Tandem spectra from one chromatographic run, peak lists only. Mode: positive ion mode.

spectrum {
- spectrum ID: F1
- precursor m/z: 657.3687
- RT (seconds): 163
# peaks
206.0939, 6%
222.8974, 6%
264.9789, 8%
279.0745, 6%
388.8117, 5%
399.0146, 5%
456.9983, 10%
467.1440, 5%
475.7054, 9%
480.9995, 6%
485.0498, 10%
489.8919, 6%
494.8510, 7%
531.9785, 11%
535.9791, 7%
550.7789, 5%
555.8450, 7%
556.0420, 6%
559.1031, 5%
575.0556, 7%
578.1008, 7%
580.8975, 8%
581.0744, 9%
602.0186, 6%
617.0886, 6%
624.1011, 5%
649.3796, 7%
657.3681, 100%
}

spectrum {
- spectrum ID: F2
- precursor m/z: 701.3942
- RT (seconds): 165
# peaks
226.8090, 4%
317.1235, 4%
408.8387, 4%
454.2161, 5%
490.8573, 6%
549.9493, 5%
567.9351, 5%
578.8860, 4%
644.0120, 100%
645.0094, 10%
701.3929, 43%
}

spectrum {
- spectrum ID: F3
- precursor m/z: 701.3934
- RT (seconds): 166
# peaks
83.0237, 6%
220.9966, 7%
307.0766, 5%
363.0625, 6%
404.9439, 4%
422.8536, 6%
425.0724, 4%
435.0175, 10%
443.1242, 4%
486.8204, 5%
510.9835, 7%
518.8278, 6%
523.9021, 4%
538.8574, 5%
539.7482, 6%
557.0551, 5%
567.1753, 6%
582.6921, 8%
591.3408, 7%
608.1494, 9%
637.8853, 7%
640.0476, 10%
643.8122, 9%
644.0098, 100%
644.9940, 6%
646.0201, 5%
698.0793, 6%
701.3967, 14%
}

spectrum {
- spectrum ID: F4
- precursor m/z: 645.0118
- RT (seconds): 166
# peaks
112.1004, 44%
162.0291, 48%
224.8815, 67%
240.1334, 56%
266.8853, 67%
276.8820, 60%
292.8965, 46%
296.0738, 54%
350.9306, 44%
381.1327, 56%
393.0305, 65%
400.8307, 100%
409.9870, 73%
438.8576, 46%
442.6856, 69%
446.0313, 75%
477.9413, 56%
505.1423, 79%
508.9538, 60%
509.0179, 67%
513.0722, 44%
526.8674, 63%
541.9351, 83%
562.9413, 42%
564.8865, 48%
586.0838, 48%
596.8630, 46%
600.8623, 44%
}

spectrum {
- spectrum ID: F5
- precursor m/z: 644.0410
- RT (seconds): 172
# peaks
175.0286, 100%
253.0936, 74%
255.1125, 57%
338.7449, 64%
438.7701, 64%
460.9377, 81%
467.8820, 45%
528.7828, 81%
540.9033, 50%
551.2763, 74%
553.0031, 45%
583.7305, 81%
622.9816, 45%
637.5137, 64%
642.3997, 64%
}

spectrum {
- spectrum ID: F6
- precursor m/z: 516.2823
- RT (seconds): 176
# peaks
171.0140, 4%
177.0502, 9%
196.9096, 6%
210.1142, 7%
221.1395, 7%
232.1236, 11%
244.0933, 7%
259.1353, 9%
284.0176, 8%
284.9237, 7%
289.0965, 6%
309.0900, 7%
323.9236, 8%
324.0629, 5%
330.9667, 5%
343.0711, 6%
396.9235, 6%
409.1752, 5%
415.1702, 5%
433.1579, 9%
454.9769, 5%
463.1479, 4%
475.0919, 5%
476.2609, 4%
514.1194, 8%
514.2940, 4%
516.2855, 100%
}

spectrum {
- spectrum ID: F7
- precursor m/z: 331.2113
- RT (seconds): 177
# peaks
80.9505, 9%
135.0007, 13%
156.9483, 11%
169.0762, 6%
182.0954, 10%
190.9828, 5%
193.0749, 8%
198.0720, 8%
211.0887, 7%
212.9791, 6%
242.1032, 14%
253.1932, 9%
254.1976, 10%
255.1120, 6%
259.1021, 5%
283.0981, 21%
284.1064, 18%
301.1176, 28%
302.1315, 7%
304.9583, 12%
313.2061, 6%
313.2300, 7%
331.2075, 100%
}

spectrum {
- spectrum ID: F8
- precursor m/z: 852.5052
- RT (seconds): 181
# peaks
233.1093, 8%
291.9318, 7%
310.8497, 5%
345.9173, 7%
373.9867, 6%
380.3338, 5%
398.3376, 5%
425.2091, 5%
457.8562, 7%
474.1323, 5%
518.8029, 4%
521.9736, 5%
533.1813, 5%
545.1025, 5%
556.8094, 7%
566.2762, 10%
575.7435, 6%
630.0037, 7%
633.9105, 6%
646.8301, 6%
654.9870, 6%
667.9888, 6%
683.5270, 5%
763.8781, 6%
793.9987, 5%
823.3972, 8%
850.4775, 11%
852.5086, 100%
}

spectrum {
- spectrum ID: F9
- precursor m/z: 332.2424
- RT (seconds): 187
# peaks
103.0287, 9%
136.1214, 11%
154.1253, 8%
174.0878, 8%
194.9063, 6%
195.9101, 10%
269.1221, 5%
271.0816, 10%
273.1152, 6%
273.1694, 7%
288.1292, 6%
290.1256, 9%
332.2451, 100%
}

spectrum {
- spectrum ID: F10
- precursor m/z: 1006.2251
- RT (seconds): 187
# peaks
155.0835, 9%
268.8688, 14%
341.1350, 10%
363.1464, 5%
369.7636, 6%
419.2066, 8%
476.8069, 6%
580.9264, 8%
596.8562, 6%
610.8094, 7%
644.0124, 100%
645.0074, 27%
645.1411, 7%
778.6258, 8%
788.3590, 7%
812.3253, 6%
812.9312, 8%
820.9643, 8%
825.0686, 6%
830.7449, 6%
862.8264, 8%
901.8762, 10%
912.7836, 8%
927.2898, 8%
937.8367, 8%
957.0530, 8%
1001.2355, 6%
1004.5569, 9%
}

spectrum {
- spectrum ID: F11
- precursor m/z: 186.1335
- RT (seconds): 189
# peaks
81.9611, 9%
93.0380, 13%
99.0607, 8%
115.0584, 10%
116.9517, 11%
145.1037, 21%
145.9970, 5%
163.0020, 10%
163.1145, 100%
164.1169, 12%
181.1162, 9%
186.1317, 26%
}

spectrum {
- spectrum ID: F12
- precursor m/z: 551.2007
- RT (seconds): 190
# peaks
82.0829, 10%
164.9171, 5%
206.1158, 11%
232.9725, 11%
243.0395, 7%
289.1375, 9%
330.8103, 10%
369.7596, 13%
372.1754, 11%
373.0643, 10%
375.1766, 100%
384.0243, 9%
387.0298, 7%
387.1794, 10%
409.9067, 11%
434.2548, 11%
447.7614, 5%
452.4067, 12%
454.3091, 15%
455.2926, 11%
471.9320, 8%
484.9777, 7%
486.1156, 6%
520.9789, 7%
548.0472, 20%
548.2281, 13%
549.2298, 11%
549.2840, 9%
}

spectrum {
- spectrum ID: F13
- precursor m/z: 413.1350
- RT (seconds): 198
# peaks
80.9508, 5%
133.1006, 7%
141.0145, 5%
142.9380, 100%
160.9495, 13%
162.1343, 8%
197.0887, 8%
227.1474, 5%
230.1645, 6%
234.8100, 5%
237.1089, 6%
253.1896, 10%
272.1913, 7%
284.1136, 5%
299.1192, 6%
333.0887, 5%
343.0834, 6%
353.0871, 7%
354.1530, 6%
413.1398, 23%
}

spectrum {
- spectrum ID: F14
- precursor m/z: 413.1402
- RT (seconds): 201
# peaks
142.9386, 100%
161.1331, 10%
163.1505, 5%
203.1786, 8%
275.0628, 8%
282.9126, 7%
309.9550, 8%
319.0710, 7%
385.1406, 11%
411.2975, 5%
413.1427, 11%
}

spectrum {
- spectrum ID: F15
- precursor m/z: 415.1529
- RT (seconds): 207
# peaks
104.9565, 5%
121.1010, 7%
125.0592, 7%
142.9384, 100%
143.9356, 6%
160.9457, 7%
215.0620, 9%
216.1829, 6%
219.1330, 6%
239.1862, 7%
243.1204, 6%
271.0861, 7%
295.2374, 7%
307.1815, 7%
321.1060, 6%
321.2505, 13%
339.0836, 8%
340.2724, 5%
353.1861, 6%
361.7721, 5%
368.2882, 5%
374.0059, 7%
383.0386, 7%
387.0525, 8%
413.1915, 5%
415.1492, 22%
}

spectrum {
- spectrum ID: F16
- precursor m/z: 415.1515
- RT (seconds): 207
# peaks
142.9386, 100%
143.9380, 5%
147.9603, 6%
149.0564, 5%
158.0842, 6%
160.9429, 4%
161.1315, 5%
211.1470, 5%
215.1768, 4%
243.1652, 6%
251.0748, 5%
255.2039, 8%
258.1873, 6%
279.2114, 5%
305.0524, 7%
327.1440, 6%
385.1888, 5%
387.0155, 5%
389.0903, 5%
389.9991, 4%
391.2635, 10%
415.1496, 35%
}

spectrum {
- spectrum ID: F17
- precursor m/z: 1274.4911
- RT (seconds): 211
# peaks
173.1328, 16%
233.1604, 14%
242.1406, 15%
292.1026, 20%
433.2483, 15%
643.7382, 14%
654.7628, 15%
805.8062, 15%
915.4736, 14%
949.9708, 16%
1106.2977, 15%
1128.5647, 16%
1152.0148, 30%
1244.7192, 24%
1247.2372, 17%
1249.4166, 16%
1253.0590, 26%
1264.8143, 23%
1271.3835, 22%
1272.4836, 17%
1272.9181, 22%
1274.4846, 100%
}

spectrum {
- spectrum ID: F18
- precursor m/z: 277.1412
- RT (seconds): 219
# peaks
82.9462, 5%
149.0201, 7%
201.9916, 5%
225.0077, 5%
240.1360, 5%
241.9946, 5%
256.0599, 6%
275.2773, 18%
277.1422, 100%
}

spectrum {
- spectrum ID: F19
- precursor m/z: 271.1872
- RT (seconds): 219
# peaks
82.9454, 7%
93.0698, 6%
129.9942, 6%
153.0850, 5%
168.1476, 5%
195.1482, 10%
217.1964, 4%
252.2014, 4%
254.2420, 5%
255.1516, 6%
271.1861, 100%
}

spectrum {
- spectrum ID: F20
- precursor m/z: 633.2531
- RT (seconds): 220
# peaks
205.0939, 10%
243.1136, 10%
257.1339, 11%
265.1014, 9%
274.0893, 12%
276.0616, 11%
281.1216, 11%
290.0563, 9%
299.1418, 71%
300.1392, 45%
308.7784, 12%
328.1296, 11%
377.2493, 14%
427.1485, 34%
428.1555, 10%
429.1640, 18%
436.0040, 10%
442.7980, 10%
460.1767, 11%
472.2049, 12%
479.0933, 12%
480.9933, 12%
487.0851, 13%
505.9051, 10%
511.0574, 10%
553.2103, 10%
592.2402, 10%
633.2562, 100%
}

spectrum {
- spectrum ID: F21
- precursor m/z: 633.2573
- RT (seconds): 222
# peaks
144.9802, 10%
190.0909, 8%
207.1180, 10%
217.9302, 9%
237.0134, 7%
239.0802, 8%
278.8890, 8%
286.1269, 18%
287.0988, 8%
299.1356, 48%
301.1103, 16%
365.0229, 7%
383.1589, 8%
386.0469, 11%
416.1503, 7%
431.1702, 8%
434.1904, 8%
438.2665, 8%
453.2440, 7%
482.1543, 7%
484.9261, 8%
485.9626, 9%
515.0199, 8%
549.0781, 12%
584.2791, 13%
600.9028, 8%
624.8173, 8%
633.2562, 100%
}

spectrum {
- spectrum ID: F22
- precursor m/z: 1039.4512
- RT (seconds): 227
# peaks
355.1864, 14%
463.2344, 5%
464.2380, 5%
531.2213, 100%
532.2206, 27%
533.2278, 10%
534.2375, 4%
936.7255, 4%
984.7239, 5%
1022.5787, 5%
}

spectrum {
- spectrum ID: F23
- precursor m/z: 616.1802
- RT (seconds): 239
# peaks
188.0011, 29%
204.9732, 23%
207.9542, 22%
211.0857, 21%
226.9790, 32%
228.9072, 29%
246.9141, 24%
269.9280, 50%
270.9739, 20%
271.9370, 24%
312.9653, 26%
317.1506, 27%
324.9748, 52%
349.9616, 22%
368.2059, 20%
393.9648, 21%
442.7165, 35%
455.9809, 24%
476.0150, 35%
477.9912, 33%
491.1317, 26%
513.0809, 33%
520.0013, 28%
531.2325, 21%
539.2365, 24%
558.0375, 30%
574.0480, 22%
616.1766, 100%
}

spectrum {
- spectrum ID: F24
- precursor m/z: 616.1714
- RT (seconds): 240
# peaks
83.0221, 39%
167.9354, 26%
207.9839, 26%
211.0171, 49%
269.9422, 38%
273.1780, 24%
274.9293, 28%
281.2298, 30%
289.9447, 41%
290.0124, 26%
309.0395, 24%
325.2503, 30%
346.8096, 25%
373.9719, 27%
393.9416, 33%
439.3212, 53%
456.4635, 32%
458.8540, 42%
461.0910, 27%
480.7946, 42%
517.7762, 32%
539.1697, 26%
540.0062, 62%
544.2145, 30%
554.9325, 36%
558.1638, 29%
574.9009, 30%
616.1691, 100%
}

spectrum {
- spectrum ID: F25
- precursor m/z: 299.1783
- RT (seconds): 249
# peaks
186.0867, 8%
202.9749, 8%
227.1078, 9%
240.1201, 7%
253.1743, 12%
254.1911, 10%
281.9547, 7%
283.1111, 9%
299.1814, 100%
}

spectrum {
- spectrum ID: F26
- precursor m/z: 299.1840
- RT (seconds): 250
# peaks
80.9477, 8%
151.1146, 9%
240.1986, 6%
242.1206, 5%
246.1866, 7%
253.1211, 12%
253.1740, 14%
257.9862, 9%
269.1392, 9%
281.1494, 6%
299.1819, 100%
}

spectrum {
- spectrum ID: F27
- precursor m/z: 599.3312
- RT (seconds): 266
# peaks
177.1638, 10%
261.0362, 22%
335.0688, 11%
339.2913, 100%
339.3476, 10%
340.3073, 13%
341.3004, 7%
401.8435, 8%
412.1635, 8%
419.2667, 9%
420.2752, 11%
441.1642, 13%
462.3959, 8%
472.7546, 9%
481.1887, 8%
487.2022, 10%
508.2426, 7%
509.9249, 17%
538.2761, 8%
542.7816, 8%
554.9891, 9%
555.1415, 9%
559.0223, 9%
564.2960, 7%
578.3033, 8%
579.2079, 9%
581.3096, 8%
583.3168, 12%
}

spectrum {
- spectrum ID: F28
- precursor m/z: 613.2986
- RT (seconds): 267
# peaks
115.9595, 5%
125.0941, 7%
133.0898, 7%
226.1095, 6%
239.1168, 6%
250.7716, 6%
252.1238, 6%
271.1412, 10%
282.8309, 6%
311.1516, 7%
313.1557, 100%
314.1559, 17%
315.1543, 10%
329.1528, 6%
344.8736, 6%
430.1592, 6%
445.1522, 6%
447.2135, 6%
467.2258, 8%
505.3746, 7%
516.7889, 6%
541.8549, 6%
556.0687, 7%
569.1597, 6%
587.0318, 8%
600.2589, 5%
611.2802, 37%
613.3053, 33%
}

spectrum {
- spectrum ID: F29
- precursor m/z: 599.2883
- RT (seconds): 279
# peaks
81.0712, 15%
82.9458, 13%
138.9822, 11%
251.9152, 9%
262.9740, 8%
267.2307, 11%
285.1476, 12%
308.7650, 9%
313.1543, 100%
314.1578, 33%
315.1647, 8%
341.1372, 13%
341.2077, 11%
343.1871, 9%
409.0610, 7%
438.6824, 10%
443.3814, 8%
469.2722, 11%
491.2046, 12%
502.7790, 10%
505.1771, 9%
548.3862, 9%
559.3008, 8%
560.4154, 8%
561.3070, 11%
567.1476, 8%
596.4205, 9%
596.5912, 11%
}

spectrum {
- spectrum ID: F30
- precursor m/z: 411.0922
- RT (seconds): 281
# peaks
93.0714, 11%
111.1190, 7%
130.0503, 13%
132.9865, 10%
140.0700, 6%
148.0821, 11%
148.1207, 10%
158.9567, 9%
185.1393, 11%
201.0347, 7%
217.0611, 7%
255.1760, 7%
295.2352, 8%
313.2481, 8%
345.2708, 11%
353.2749, 6%
368.1676, 6%
370.2501, 7%
377.2994, 6%
389.2238, 4%
405.0755, 7%
411.0938, 100%
}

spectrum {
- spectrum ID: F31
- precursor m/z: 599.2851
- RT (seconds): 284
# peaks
178.0969, 10%
198.9077, 7%
201.1368, 9%
269.0998, 10%
287.1422, 8%
293.0178, 6%
299.1369, 11%
301.1422, 11%
302.1164, 9%
303.1353, 12%
313.1575, 100%
314.1401, 12%
317.2020, 8%
327.0638, 9%
341.1517, 8%
341.3080, 28%
342.3155, 8%
372.8161, 9%
394.8585, 7%
454.8914, 7%
454.9629, 11%
483.5695, 9%
543.0900, 6%
545.0544, 11%
582.2825, 8%
595.3760, 8%
596.3794, 9%
597.3730, 14%
}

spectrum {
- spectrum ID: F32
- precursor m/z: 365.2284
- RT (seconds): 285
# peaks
149.1340, 7%
239.0304, 8%
247.1318, 9%
250.2245, 9%
262.8860, 5%
302.2542, 7%
305.2218, 8%
311.2357, 4%
330.2517, 6%
332.2634, 8%
343.8702, 7%
347.2465, 12%
354.8673, 8%
363.2443, 13%
365.2270, 100%
}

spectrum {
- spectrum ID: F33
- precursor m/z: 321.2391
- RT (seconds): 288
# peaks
153.0927, 6%
183.8033, 8%
199.1667, 8%
319.2202, 15%
319.2575, 6%
321.2379, 100%
}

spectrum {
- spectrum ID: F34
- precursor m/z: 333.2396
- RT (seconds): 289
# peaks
85.0667, 26%
119.0842, 69%
149.0091, 22%
214.2526, 21%
218.0643, 20%
227.1981, 24%
240.2610, 26%
241.1106, 23%
303.2609, 26%
308.8951, 27%
314.1763, 23%
315.1878, 22%
331.1855, 16%
331.2548, 27%
333.2407, 100%
}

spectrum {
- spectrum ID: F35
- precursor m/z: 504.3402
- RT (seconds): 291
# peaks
81.0716, 24%
215.1862, 25%
217.1148, 28%
227.1211, 24%
245.1502, 91%
261.2150, 27%
265.1196, 38%
283.1927, 28%
289.1757, 26%
297.2157, 24%
311.0595, 26%
317.2112, 23%
321.2365, 28%
329.2479, 29%
349.2297, 26%
362.2382, 24%
386.9237, 23%
406.3510, 27%
423.1916, 35%
423.3667, 23%
433.2019, 25%
442.8188, 24%
487.3416, 28%
501.1535, 41%
501.3324, 45%
501.3913, 46%
502.3131, 35%
504.3389, 100%
}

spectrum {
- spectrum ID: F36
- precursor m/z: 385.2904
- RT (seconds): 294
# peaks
80.9493, 4%
178.1001, 6%
181.1274, 8%
188.8982, 3%
221.2107, 7%
244.8430, 6%
257.1963, 5%
266.8899, 6%
272.1836, 8%
303.1476, 8%
307.2312, 4%
325.3166, 12%
329.1943, 7%
339.2173, 4%
343.2214, 5%
344.2152, 4%
380.0818, 3%
383.3321, 3%
385.2890, 100%
}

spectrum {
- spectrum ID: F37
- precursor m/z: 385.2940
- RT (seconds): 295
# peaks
82.9466, 9%
83.0863, 7%
113.0594, 6%
121.0086, 9%
223.1655, 6%
237.2221, 9%
247.1726, 14%
287.1156, 4%
289.7780, 5%
307.1292, 7%
319.8150, 9%
324.3288, 13%
327.2976, 7%
347.2102, 8%
355.2165, 9%
383.3456, 6%
385.2924, 100%
}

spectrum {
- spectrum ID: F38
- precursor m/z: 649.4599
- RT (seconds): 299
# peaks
112.0584, 9%
138.9043, 8%
289.2092, 10%
290.1706, 10%
321.2586, 11%
326.9698, 7%
343.2581, 10%
345.2364, 8%
417.3646, 15%
456.3247, 7%
475.2031, 12%
506.3368, 11%
569.4503, 10%
579.1938, 9%
586.4272, 8%
589.3542, 7%
602.9655, 10%
612.2857, 9%
615.3491, 7%
629.4468, 12%
631.1771, 8%
631.4734, 11%
633.4095, 9%
646.0155, 12%
646.2577, 10%
646.3023, 7%
647.4456, 37%
649.4677, 100%
}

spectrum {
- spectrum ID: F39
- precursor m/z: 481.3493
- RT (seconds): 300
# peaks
133.1012, 13%
135.1192, 6%
137.1310, 6%
155.1419, 6%
219.1263, 8%
223.1720, 6%
230.9852, 6%
277.2166, 9%
289.2329, 6%
301.1931, 6%
321.2409, 6%
339.2491, 31%
399.3437, 6%
405.3369, 9%
415.3560, 8%
421.3151, 9%
423.3535, 13%
424.3470, 9%
425.3563, 6%
427.3555, 7%
436.9781, 6%
441.0009, 6%
447.3434, 9%
448.3358, 6%
449.3586, 8%
464.3977, 6%
479.3305, 37%
481.3488, 100%
}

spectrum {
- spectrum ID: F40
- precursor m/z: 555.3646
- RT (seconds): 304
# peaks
134.9994, 7%
140.1231, 7%
195.1729, 9%
218.1731, 8%
223.0972, 10%
257.2238, 8%
265.1388, 8%
273.1749, 8%
279.2401, 10%
315.3022, 10%
319.1520, 7%
328.2124, 9%
335.2246, 12%
347.1925, 8%
355.1785, 7%
361.2312, 8%
421.3556, 8%
469.1226, 13%
480.0781, 7%
490.3932, 7%
495.3039, 10%
531.0132, 7%
534.3224, 7%
538.3005, 7%
538.4327, 8%
539.4282, 10%
541.5099, 15%
555.3668, 100%
}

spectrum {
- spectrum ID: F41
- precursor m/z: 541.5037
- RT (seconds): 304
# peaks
78.0074, 9%
159.1211, 10%
224.1652, 9%
256.2597, 7%
257.2293, 10%
284.2920, 7%
297.1112, 6%
314.3087, 11%
317.1826, 9%
345.1570, 6%
349.8847, 11%
375.2604, 8%
376.7511, 9%
380.4068, 7%
395.8024, 7%
433.3167, 6%
457.2906, 6%
459.3416, 7%
467.4031, 12%
469.4095, 7%
473.2845, 7%
499.2837, 7%
503.1891, 10%
504.2570, 7%
524.5319, 8%
538.2967, 7%
538.3822, 9%
541.5059, 100%
}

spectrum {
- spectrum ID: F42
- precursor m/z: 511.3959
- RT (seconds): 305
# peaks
201.1663, 6%
215.1433, 5%
217.1558, 4%
249.1942, 7%
281.2485, 5%
327.2631, 5%
347.2919, 6%
373.2794, 6%
375.3228, 5%
439.3624, 6%
475.3733, 7%
479.2675, 4%
491.3084, 5%
493.3916, 20%
494.3838, 5%
508.3795, 12%
509.3806, 100%
511.3948, 6%
}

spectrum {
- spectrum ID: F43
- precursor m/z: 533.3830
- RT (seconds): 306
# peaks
83.0205, 9%
93.0705, 8%
138.9816, 8%
153.0500, 10%
205.1924, 8%
209.1295, 8%
211.1450, 9%
227.0525, 9%
231.0688, 9%
231.1823, 9%
237.1867, 8%
247.1295, 9%
275.2529, 8%
299.2573, 14%
309.2038, 8%
311.2025, 9%
327.1965, 10%
339.2355, 13%
341.2053, 10%
377.3299, 12%
391.2854, 8%
423.2884, 9%
471.3824, 10%
494.2173, 12%
499.3401, 11%
499.3902, 8%
531.3737, 53%
533.3837, 100%
}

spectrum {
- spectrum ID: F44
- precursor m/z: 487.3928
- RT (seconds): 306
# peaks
80.9492, 19%
107.0841, 24%
112.1255, 26%
121.0991, 19%
151.1125, 16%
169.1217, 24%
171.1348, 100%
243.2015, 25%
263.2314, 18%
264.2356, 24%
279.1141, 16%
279.2329, 17%
281.2477, 46%
282.2473, 17%
292.9718, 16%
299.1949, 16%
323.2537, 20%
331.2979, 19%
431.3406, 22%
442.2194, 17%
449.3483, 18%
450.2196, 18%
451.2975, 16%
455.2328, 22%
455.3768, 18%
469.4058, 20%
473.3739, 22%
485.3174, 79%
}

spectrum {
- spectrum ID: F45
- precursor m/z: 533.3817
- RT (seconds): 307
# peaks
125.1057, 5%
139.1096, 5%
213.1613, 6%
215.1428, 6%
229.1017, 6%
237.1502, 6%
239.3015, 6%
253.1502, 6%
257.1002, 6%
279.2324, 6%
290.2886, 7%
291.1157, 6%
298.7533, 8%
318.2100, 6%
349.3528, 6%
360.2090, 6%
453.2453, 6%
481.3652, 6%
482.3614, 6%
483.3807, 10%
497.3266, 12%
501.3982, 16%
515.3786, 9%
517.3234, 6%
519.3994, 9%
531.3665, 33%
531.4836, 7%
533.3845, 100%
}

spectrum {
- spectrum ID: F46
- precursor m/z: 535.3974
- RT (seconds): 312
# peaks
197.1317, 7%
219.1340, 10%
225.1628, 7%
228.0278, 8%
239.1571, 8%
246.2275, 7%
270.0758, 7%
319.2205, 8%
339.2448, 23%
342.2170, 8%
353.2583, 7%
366.2743, 7%
379.2731, 7%
386.2765, 7%
387.2926, 7%
389.2727, 9%
433.2738, 8%
473.2503, 11%
483.3869, 8%
498.3248, 8%
501.3804, 17%
503.4020, 8%
519.4067, 14%
533.2592, 7%
533.3315, 8%
533.3863, 41%
533.4487, 9%
535.3922, 100%
}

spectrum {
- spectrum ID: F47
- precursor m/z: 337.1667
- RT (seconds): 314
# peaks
97.1011, 11%
170.9949, 21%
174.9907, 14%
175.1406, 11%
179.0397, 27%
183.0209, 19%
185.0096, 27%
193.0538, 15%
197.0092, 18%
202.9973, 12%
203.0142, 12%
211.0244, 20%
215.0149, 16%
223.0353, 20%
225.0484, 15%
226.1731, 16%
235.0942, 17%
239.0490, 14%
246.0466, 12%
249.1065, 14%
253.0736, 20%
263.0537, 13%
280.9565, 13%
314.0688, 14%
322.1669, 13%
335.1103, 12%
335.1491, 25%
337.1634, 100%
}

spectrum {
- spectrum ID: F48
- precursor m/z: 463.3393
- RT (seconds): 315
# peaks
136.0481, 5%
165.0847, 6%
181.0847, 4%
183.0984, 80%
199.1780, 5%
209.1070, 5%
211.1288, 9%
237.1489, 5%
238.1564, 5%
239.1623, 35%
240.1604, 9%
245.1514, 7%
247.1649, 34%
248.1677, 11%
273.1862, 5%
297.0293, 4%
302.2222, 7%
303.2307, 18%
304.2367, 7%
306.2575, 5%
315.2329, 5%
331.2578, 4%
345.2309, 6%
396.6742, 6%
403.3661, 5%
431.3501, 8%
461.3484, 19%
463.3404, 100%
}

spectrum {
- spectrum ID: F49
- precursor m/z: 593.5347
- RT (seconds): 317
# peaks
95.0826, 9%
119.0861, 8%
133.1015, 13%
143.1035, 9%
161.9843, 10%
179.1405, 8%
183.0979, 9%
189.0789, 10%
257.1620, 10%
269.1780, 9%
279.2330, 31%
297.2367, 12%
299.2557, 13%
323.2401, 12%
357.2343, 8%
412.3380, 9%
415.1094, 9%
421.1822, 8%
455.3347, 9%
507.3210, 11%
512.4859, 9%
533.3210, 12%
557.4077, 8%
575.5177, 26%
577.5453, 11%
590.4342, 15%
591.4290, 29%
593.5322, 100%
}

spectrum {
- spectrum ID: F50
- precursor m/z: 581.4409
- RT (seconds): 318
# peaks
87.0285, 7%
111.0811, 9%
265.2117, 7%
269.1867, 7%
276.1879, 8%
278.2238, 6%
297.1141, 7%
301.2563, 7%
319.2146, 7%
356.1913, 9%
369.3029, 9%
401.0321, 6%
401.3340, 6%
423.3107, 8%
436.1874, 7%
485.8222, 7%
537.3608, 7%
542.1723, 6%
543.3186, 6%
547.4626, 6%
561.4674, 11%
562.5047, 8%
565.4305, 8%
578.4064, 11%
579.3447, 15%
579.4228, 26%
579.4886, 9%
581.4377, 100%
}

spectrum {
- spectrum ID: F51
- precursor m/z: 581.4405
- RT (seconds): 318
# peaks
95.0870, 6%
127.0693, 8%
140.0674, 6%
141.0635, 6%
153.0917, 14%
163.0069, 6%
184.0357, 8%
229.1413, 6%
244.2160, 6%
255.1262, 7%
279.2268, 7%
284.3249, 9%
301.1844, 6%
333.2780, 11%
367.1792, 6%
443.3213, 7%
465.3501, 6%
505.2862, 6%
518.3963, 6%
550.3021, 7%
553.3182, 6%
556.3508, 7%
561.3340, 6%
565.4586, 7%
578.4318, 11%
579.3488, 7%
579.4354, 31%
581.4374, 100%
}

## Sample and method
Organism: Homo sapiens
Acquired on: maXis
Preparation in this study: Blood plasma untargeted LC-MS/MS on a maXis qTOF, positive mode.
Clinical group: after antibiotics
Method: LC-MS/MS positive mode maXis
Material: blood plasma
Treatment: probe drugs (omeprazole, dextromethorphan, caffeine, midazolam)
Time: 060 min after dosing
Dataset: INN - Drug Metabolism Blood
Tags: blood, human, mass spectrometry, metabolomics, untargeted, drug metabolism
